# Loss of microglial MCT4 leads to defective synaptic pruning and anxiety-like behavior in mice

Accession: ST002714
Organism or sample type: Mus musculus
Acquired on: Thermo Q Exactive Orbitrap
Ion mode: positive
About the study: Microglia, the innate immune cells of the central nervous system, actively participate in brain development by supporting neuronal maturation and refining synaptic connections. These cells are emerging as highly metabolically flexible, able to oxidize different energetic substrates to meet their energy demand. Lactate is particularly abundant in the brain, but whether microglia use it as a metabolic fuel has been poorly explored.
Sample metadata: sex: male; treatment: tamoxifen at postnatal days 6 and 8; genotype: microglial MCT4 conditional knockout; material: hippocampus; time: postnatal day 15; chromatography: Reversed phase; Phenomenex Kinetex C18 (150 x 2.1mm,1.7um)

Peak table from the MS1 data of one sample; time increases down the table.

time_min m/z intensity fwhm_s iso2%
0.65 347.044 4.8e5 2 -
0.65 473.945 4.7e5 2 -
0.65 416.003 4.3e5 1 -
0.65 525.043 4.2e5 1 -
0.65 216.063 3.9e5 2 -
0.65 456.084 3.6e5 2 -
0.65 304.997 3.4e5 2 -
0.65 223.972 2.9e5 2 -
0.65 224.027 2.7e5 1 -
0.65 295.000 2.6e5 2 -
0.66 140.507 7.4e5 3 -
0.66 541.018 7.2e5 1 -
0.66 289.079 7.1e5 1 -
0.66 294.129 6.6e5 1 -
0.66 288.992 6.6e5 2 -
0.66 811.032 6.5e5 1 -
0.66 131.047 6.5e5 1 -
0.66 664.033 6.4e5 2 -
0.66 376.051 6.0e5 2 -
0.66 539.052 5.6e5 2 -
0.66 105.068 5.5e5 1 -
0.66 68.050 5.4e5 1 -
0.66 642.085 5.4e5 2 -
0.66 173.495 5.2e5 2 -
0.66 420.015 5.2e5 2 -
0.66 261.994 5.1e5 3 -
0.66 127.022 5.0e5 3 -
0.66 204.995 4.9e5 3 -
0.66 309.088 4.6e5 1 -
0.66 277.139 4.2e5 3 -
0.66 253.032 3.8e5 2 -
0.66 555.026 3.6e5 2 -
0.66 330.009 3.2e5 2 -
0.66 283.045 3.0e5 3 -
0.66 288.983 3.0e5 2 -
0.66 489.114 2.9e5 2 -
0.66 246.022 2.7e5 3 -
0.66 360.005 2.6e5 2 -
0.66 445.974 2.0e5 2 -
0.66 345.982 7.1e5 2 -
